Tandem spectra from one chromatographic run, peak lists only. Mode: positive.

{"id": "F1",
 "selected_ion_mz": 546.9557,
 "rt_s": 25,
 "m_z": [112.8958,114.8939,136.9405,176.8791,202.9669,218.9420,268.8283,276.8986,284.8045,284.9714,292.8742,300.9453,307.0138,308.8581,366.8169,382.9583,388.9039,448.8109,448.9809,464.9473,472.8597,546.9482],
 "rel": [66,8,37,7,19,20,42,8,14,44,100,41,9,12,10,9,9,73,13,32,19,30]}

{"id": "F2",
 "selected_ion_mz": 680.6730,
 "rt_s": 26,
 "m_z": [112.8969,114.8955,176.8757,178.8701,212.8779,214.8396,218.9403,234.9176,270.8293,276.8982,292.8664,294.8709,310.8495,341.1050,352.8843,356.8582,402.7304,418.6764,456.8671,484.7096,500.6934,585.2708],
 "rel": [100,52,11,29,32,24,24,25,27,18,69,37,48,40,61,31,33,44,12,96,73,26]}

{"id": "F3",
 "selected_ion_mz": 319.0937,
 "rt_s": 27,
 "m_z": [94.9314,112.8953,121.0289,136.9404,138.9383,138.9938,176.9328,218.9440,220.9406,233.0369,236.9143,274.9114,301.1414,301.1623,319.0947],
 "rel": [3,1,1,14,20,1,1,5,10,2,7,2,1,1,100]}

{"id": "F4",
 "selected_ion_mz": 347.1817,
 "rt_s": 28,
 "m_z": [136.9414,142.9746,166.9518,172.0086,182.9678,186.0541,199.0649,215.0481,241.0328,243.0146,249.0844,259.0436,260.9311,264.9282,265.0628,265.0818,285.0184,286.9995,302.9859,303.0298,329.0149,347.1814],
 "rel": [4,1,11,1,1,1,3,2,2,2,2,4,1,1,2,2,4,2,1,12,2,100]}

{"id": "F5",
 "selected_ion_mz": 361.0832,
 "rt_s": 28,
 "m_z": [94.9310,112.8937,114.8953,120.9647,136.9404,136.9763,180.9674,240.9859,259.0014,263.0489,274.9129,278.8907,278.9542,279.0442,279.0908,300.0278,301.0414,301.0748,303.1199,316.9585,344.0150,361.0869],
 "rel": [7,5,7,4,12,27,15,5,5,4,13,13,61,4,10,4,5,7,7,18,5,100]}

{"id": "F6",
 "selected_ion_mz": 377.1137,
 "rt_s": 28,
 "m_z": [98.9754,112.8950,114.8929,136.9402,136.9771,180.9653,234.9621,256.9653,274.9740,278.9019,278.9530,279.0945,279.2069,287.0014,294.8786,294.9295,295.0160,317.0138,317.0868,330.9898,332.9336,377.1155],
 "rel": [1,2,3,12,6,3,1,8,3,2,12,4,2,1,4,25,5,2,3,3,1,100]}

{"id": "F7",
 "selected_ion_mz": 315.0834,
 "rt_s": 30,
 "m_z": [59.0633,85.0274,120.9696,152.0730,159.0316,213.0994,217.1014,219.0187,219.0930,232.9921,243.1075,243.1284,254.9134,254.9760,255.0858,255.1252,269.1296,271.0988,280.1367,297.1164,297.1305,315.0854],
 "rel": [20,2,3,3,4,5,3,3,7,34,4,3,3,38,2,5,2,2,3,2,2,100]}

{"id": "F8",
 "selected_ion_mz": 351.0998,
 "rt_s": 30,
 "m_z": [59.0622,112.8928,115.9801,120.9638,144.9269,252.9188,253.1443,269.0428,269.0775,283.0378,290.9250,291.0766,291.0947,291.1152,291.1465,307.0195,315.1828,317.0497,333.1570,334.1294,351.1036],
 "rel": [5,5,3,2,4,14,1,7,10,6,3,4,6,3,3,3,5,2,5,3,100]}

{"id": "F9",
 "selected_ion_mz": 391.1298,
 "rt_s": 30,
 "m_z": [181.0656,207.0430,225.0529,251.0312,269.0457,287.0560,331.0428],
 "rel": [5,5,10,4,11,16,100]}

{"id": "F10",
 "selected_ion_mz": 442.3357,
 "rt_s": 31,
 "m_z": [59.0519,117.0908,175.1327,233.1759,291.2171,405.9565,425.3094,442.3374],
 "rel": [13,14,19,12,6,14,100,67]}

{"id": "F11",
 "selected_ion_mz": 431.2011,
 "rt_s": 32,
 "m_z": [116.9688,119.0854,133.0658,136.9438,195.0385,237.0829,267.0743,279.1221,297.1303,297.1404,311.0587,333.0959,369.0038,369.0811,371.0012,371.1323,373.1361,392.9747,414.1677,414.2209,415.1931,431.1953],
 "rel": [10,21,100,14,20,60,10,10,39,6,8,21,11,6,52,30,9,13,7,9,9,39]}

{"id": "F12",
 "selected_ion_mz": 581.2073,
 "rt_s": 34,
 "m_z": [116.9683,195.0365,283.1064,295.1070,453.1703],
 "rel": [10,100,8,8,5]}

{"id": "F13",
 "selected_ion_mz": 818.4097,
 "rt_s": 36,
 "m_z": [119.0859,281.1378,387.1796,404.2063,415.2110,432.2375,818.4098],
 "rel": [11,6,24,13,100,46,18]}

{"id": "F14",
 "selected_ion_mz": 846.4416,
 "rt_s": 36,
 "m_z": [119.0860,135.0808,281.1382,415.2093,432.2358,846.4360],
 "rel": [14,6,13,100,43,15]}

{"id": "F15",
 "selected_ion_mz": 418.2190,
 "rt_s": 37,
 "m_z": [118.0748,119.0530,119.0859,120.0889,121.0923,122.0947,133.0668,135.0835,284.1401,401.2036,418.2179],
 "rel": [5,3,60,49,22,5,3,3,6,7,100]}

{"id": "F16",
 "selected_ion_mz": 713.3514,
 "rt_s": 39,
 "m_z": [135.0442,299.1501,453.1684,713.3531],
 "rel": [21,100,12,17]}

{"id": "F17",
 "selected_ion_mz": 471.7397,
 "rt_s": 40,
 "m_z": [59.0622,175.0105,400.3181,417.3374,418.3269,436.3167,436.3604,453.1591,454.2901,454.3223,454.3404],
 "rel": [13,5,7,30,15,33,23,23,16,100,52]}

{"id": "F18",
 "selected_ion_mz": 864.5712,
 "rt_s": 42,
 "m_z": [119.0855,133.0684,281.1356,282.1415,297.1374,298.1351,415.2114,416.2164,417.2166,431.2075,432.2011,432.2337,433.2023,433.2156,433.2425,434.2424,450.2018,450.2467,450.2882,453.1669,454.1656,864.5687],
 "rel": [10,5,11,6,15,10,100,38,29,10,7,50,5,11,17,14,7,9,5,15,9,11]}

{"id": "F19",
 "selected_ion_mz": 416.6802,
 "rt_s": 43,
 "m_z": [91.0554,119.0863,120.0895,135.0805,136.0841],
 "rel": [5,100,61,9,6]}

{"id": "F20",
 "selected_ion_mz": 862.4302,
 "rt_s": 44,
 "m_z": [119.0852,133.0646,279.1208,281.1384,297.1335,415.2114,416.2120,429.2238,430.2314,431.2068,432.2385,446.2574,447.2577,448.2311,453.1682,862.4427],
 "rel": [13,5,5,8,28,100,9,8,9,57,36,6,12,31,6,27]}

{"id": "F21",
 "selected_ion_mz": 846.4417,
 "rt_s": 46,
 "m_z": [119.0861,281.1382,415.2097,432.2366,846.4374],
 "rel": [11,9,100,27,10]}

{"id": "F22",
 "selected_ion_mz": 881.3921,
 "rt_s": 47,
 "m_z": [453.1642,467.1801,881.3844],
 "rel": [30,100,15]}

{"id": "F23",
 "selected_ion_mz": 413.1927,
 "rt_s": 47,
 "m_z": [105.0728,107.0887,111.0434,119.0870,129.0574,133.0644,151.0729,171.1157,197.0887,199.1131,232.9825,250.9900,256.9634,263.1242,268.9941,279.1195,293.0033,311.0187,353.0679,396.3003,413.1943],
 "rel": [10,4,6,23,4,88,8,7,4,10,36,9,6,13,6,28,38,20,9,7,100]}

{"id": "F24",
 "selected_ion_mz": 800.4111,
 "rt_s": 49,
 "m_z": [119.0855,281.1384,313.1196,369.1815,386.2091,415.2103,432.2373,800.4095],
 "rel": [11,6,14,63,28,100,27,18]}

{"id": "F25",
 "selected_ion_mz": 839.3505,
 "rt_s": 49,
 "m_z": [425.1461,453.1664,839.3502],
 "rel": [45,100,23]}

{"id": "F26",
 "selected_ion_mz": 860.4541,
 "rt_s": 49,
 "m_z": [119.0854,415.2112,429.2239,432.2379,446.2519,860.4548],
 "rel": [6,18,100,5,59,17]}

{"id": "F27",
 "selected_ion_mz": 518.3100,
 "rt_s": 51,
 "m_z": [119.0857,135.0801,281.1384,297.1305,415.2109,501.2822,518.3145],
 "rel": [39,13,9,4,100,51,33]}

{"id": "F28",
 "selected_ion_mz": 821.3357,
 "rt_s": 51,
 "m_z": [407.1348,407.1809,437.1910,453.1648],
 "rel": [12,23,35,100]}

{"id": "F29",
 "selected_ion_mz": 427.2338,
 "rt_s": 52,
 "m_z": [59.0631,232.9904,427.2348],
 "rel": [44,2,100]}

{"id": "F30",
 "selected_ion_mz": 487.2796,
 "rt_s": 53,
 "m_z": [59.0636,119.0840,133.0624,195.0409,217.0182,232.9743,241.0336,357.0571,385.1088,426.9974,427.2301,434.2491,434.2745,451.2243,478.3185,485.7505,487.2812],
 "rel": [18,4,2,2,2,1,1,2,1,1,2,3,4,1,12,1,100]}

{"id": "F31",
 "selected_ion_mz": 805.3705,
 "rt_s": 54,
 "m_z": [391.1807,437.1919,805.3681],
 "rel": [21,100,32]}

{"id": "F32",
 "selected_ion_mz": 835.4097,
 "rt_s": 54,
 "m_z": [421.2148,437.1927,835.4089],
 "rel": [100,54,46]}

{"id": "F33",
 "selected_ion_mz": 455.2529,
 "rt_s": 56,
 "m_z": [59.0636,453.7216,455.2524],
 "rel": [33,2,100]}

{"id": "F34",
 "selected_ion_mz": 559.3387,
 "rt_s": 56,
 "m_z": [59.0628,365.1346,415.2072,489.1181,499.1793,499.2110,499.2765,503.1569,542.3952,559.3364],
 "rel": [8,33,2,2,2,3,2,5,3,100]}

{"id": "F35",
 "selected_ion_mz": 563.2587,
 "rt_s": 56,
 "m_z": [59.0634,116.9675,195.0359,459.1771,503.3015,507.1985,521.3109,561.4573,563.2650],
 "rel": [17,1,12,2,2,1,1,1,100]}

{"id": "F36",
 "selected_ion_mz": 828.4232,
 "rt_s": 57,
 "m_z": [119.0862,263.1275,397.2002,414.2268,415.2099,432.2362,828.4272],
 "rel": [18,13,98,100,47,28,23]}

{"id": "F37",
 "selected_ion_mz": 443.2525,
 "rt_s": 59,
 "m_z": [59.0635,119.0867,147.1161,389.3537,398.2048,407.3529,443.2512],
 "rel": [61,3,4,4,3,3,100]}

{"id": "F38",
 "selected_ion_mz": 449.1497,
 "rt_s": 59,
 "m_z": [147.1170,260.9937,315.1030,337.0240,393.0860,449.1469],
 "rel": [4,9,4,42,94,100]}

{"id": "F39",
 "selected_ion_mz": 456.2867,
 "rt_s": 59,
 "m_z": [59.0629,60.0646,119.0843,135.1120,156.1379,279.2344,337.2248,375.3284,379.1827,385.2999,403.3167,421.3318,422.1055,439.2502,439.3439,454.6979],
 "rel": [100,11,13,7,30,10,4,14,4,8,29,31,5,9,32,7]}

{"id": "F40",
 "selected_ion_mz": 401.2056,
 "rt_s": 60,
 "m_z": [59.0630,119.0852,120.0869,133.0646,134.0675,157.1047,159.1152,160.1194,169.1013,170.1040,187.1126,188.1136,214.9588,233.1208,234.1204,296.9577,338.1853,338.9686,384.1774,401.2086],
 "rel": [97,8,7,27,20,4,12,7,5,7,15,14,4,5,33,6,8,4,6,100]}

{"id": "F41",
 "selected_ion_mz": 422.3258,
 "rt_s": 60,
 "m_z": [85.0306,175.0141,293.0370,349.0963,405.1570,422.3253],
 "rel": [4,11,22,99,100,79]}

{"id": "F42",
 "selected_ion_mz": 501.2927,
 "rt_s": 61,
 "m_z": [59.0633,119.0857,179.0104,217.0153,297.1269,337.2076,359.2659,360.2568,381.2439,415.2160,419.1860,419.2022,441.1277,445.1526,458.9686,466.3504,483.2760,484.1761,484.2459,484.2941,484.3745,501.2917],
 "rel": [19,5,1,1,1,1,2,3,1,3,3,1,9,2,1,2,2,1,3,2,2,100]}

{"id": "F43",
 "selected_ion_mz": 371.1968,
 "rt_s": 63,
 "m_z": [59.0628,116.9681,119.0871,133.0652,157.1018,175.0154,185.1316,195.0364,259.0717,268.2617,293.0105,315.1332,329.0118,371.1967],
 "rel": [100,6,6,4,7,13,12,20,8,29,5,28,4,61]}

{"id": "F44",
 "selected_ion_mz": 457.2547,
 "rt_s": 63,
 "m_z": [59.0625,119.0831,133.1004,161.1291,177.1341,180.9811,232.9753,276.9287,314.9788,319.2209,336.1732,337.2032,355.2100,374.9431,392.9557,396.9883,397.2333,399.2939,423.2462,440.2649,440.2890,457.2530],
 "rel": [30,4,11,24,3,5,7,3,3,3,4,42,24,4,4,14,8,3,6,8,3,100]}

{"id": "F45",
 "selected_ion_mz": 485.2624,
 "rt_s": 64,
 "m_z": [59.0623,119.0881,172.9760,327.2002,328.2160,337.2207,365.1386,390.3414,404.3644,412.2520,413.3358,414.3388,431.3588,432.3555,435.2794,449.2777,449.3450,450.3757,467.3560,468.3397,479.3207,485.2579],
 "rel": [71,26,19,61,70,27,28,19,77,15,54,49,100,75,30,20,31,46,31,52,74,74]}

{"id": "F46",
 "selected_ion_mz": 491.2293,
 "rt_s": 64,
 "m_z": [59.0634,104.1086,116.9638,135.0848,195.0405,225.1186,285.2360,291.2344,387.2345,389.2325,409.1654,431.2164,432.2163,456.2597,491.2315],
 "rel": [27,6,3,3,2,4,3,4,5,3,11,43,56,17,100]}

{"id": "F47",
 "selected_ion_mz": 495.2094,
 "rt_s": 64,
 "m_z": [124.9997,184.0737,185.0762,195.0306,301.1463,366.1708,374.9369,435.1542,435.1851,477.3212,495.2136],
 "rel": [2,42,9,3,6,2,9,6,2,3,100]}

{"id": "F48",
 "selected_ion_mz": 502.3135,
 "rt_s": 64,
 "m_z": [59.0629,119.0851,133.0652,151.1108,161.1324,169.1251,187.1336,261.1089,263.2325,281.2445,299.2560,317.2668,415.2089,420.1843,431.3495,439.2472,443.2155,449.3611,467.3716,485.2538,485.3823,493.8321],
 "rel": [74,85,25,26,25,28,46,34,60,60,53,25,32,30,28,51,24,78,96,100,59,45]}

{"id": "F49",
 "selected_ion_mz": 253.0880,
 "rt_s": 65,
 "m_z": [59.0633,116.9688,134.9786,195.0358,253.0896],
 "rel": [28,57,5,100,8]}

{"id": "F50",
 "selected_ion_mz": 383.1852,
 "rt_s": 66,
 "m_z": [59.0623,81.0674,119.0842,129.0670,133.0655,169.1036,187.1130,190.9974,202.9447,202.9668,219.0196,220.9758,233.1131,261.0015,265.1746,301.1448,322.9737,325.2873,338.9813,348.2697,348.2862,365.2638],
 "rel": [20,13,12,17,98,14,60,20,16,16,43,11,31,12,24,100,26,20,13,20,14,49]}

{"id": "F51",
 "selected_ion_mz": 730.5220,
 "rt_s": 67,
 "m_z": [274.2724,415.2129,432.2258,432.2469,503.3106,565.1689,617.1702,624.1917,670.1868,670.2553,730.5225],
 "rel": [100,55,10,10,5,5,5,5,9,4,78]}

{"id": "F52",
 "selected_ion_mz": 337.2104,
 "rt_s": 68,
 "m_z": [59.0626,117.0733,133.0648,157.1023,159.1173,187.1110,216.9488,279.0947,337.2126],
 "rel": [100,6,9,4,7,5,12,19,46]}

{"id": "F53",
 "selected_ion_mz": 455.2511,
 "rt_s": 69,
 "m_z": [59.0630,455.2528],
 "rel": [100,99]}

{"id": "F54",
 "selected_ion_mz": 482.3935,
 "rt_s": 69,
 "m_z": [184.0736,279.2326,283.1773,401.3338,401.3518,411.3195,429.3363,447.3459,464.3098,465.3611,482.3935],
 "rel": [100,6,13,6,5,12,26,27,7,27,15]}

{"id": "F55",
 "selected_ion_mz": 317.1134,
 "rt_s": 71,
 "m_z": [95.0870,96.0929,97.1027,119.0828,123.0895,124.1232,136.1204,159.1156,166.0629,170.1710,196.9178,196.9505,214.9524,236.2430,246.2246,256.9653,264.2364,274.9740,282.2524,300.2558,300.2728,317.1162],
 "rel": [4,7,4,5,5,4,3,3,4,4,4,8,6,10,4,39,20,17,43,23,8,100]}

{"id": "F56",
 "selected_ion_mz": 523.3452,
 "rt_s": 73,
 "m_z": [59.0625,87.1054,124.9987,184.0742,185.0772,186.0782,187.0812,224.1227,268.2628,329.2999,354.1621,394.0895,449.1594,450.1571,463.2558,464.2344,469.3769,487.3782,505.3429,521.6720,523.3458],
 "rel": [3,2,3,31,21,22,5,1,2,5,2,3,4,6,3,1,2,2,3,2,100]}

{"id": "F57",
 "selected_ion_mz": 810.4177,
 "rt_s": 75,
 "m_z": [397.1998,616.1740],
 "rel": [22,100]}

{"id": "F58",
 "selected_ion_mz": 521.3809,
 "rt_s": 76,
 "m_z": [86.0979,104.1080,105.1110,125.0002,184.0736,185.0764,503.3313],
 "rel": [4,17,5,6,100,30,37]}

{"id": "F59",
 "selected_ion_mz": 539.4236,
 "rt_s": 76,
 "m_z": [86.0980,104.1080,162.9425,184.0759,240.0997,319.1924,337.2736,371.2925,439.1869,455.1866,459.3050,486.3673,499.2079,502.2609,502.3281,503.3994,504.4051,509.7728,520.3462,521.4246,537.6019,539.4213],
 "rel": [8,68,17,43,38,43,18,7,15,68,8,8,24,9,100,9,25,33,38,32,18,24]}

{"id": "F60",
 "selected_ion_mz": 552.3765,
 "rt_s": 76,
 "m_z": [104.1072,184.0731,476.3164,494.3210,517.3873,535.3920],
 "rel": [6,12,6,100,5,5]}

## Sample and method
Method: positive ion mode
Run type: pooled QC
Project: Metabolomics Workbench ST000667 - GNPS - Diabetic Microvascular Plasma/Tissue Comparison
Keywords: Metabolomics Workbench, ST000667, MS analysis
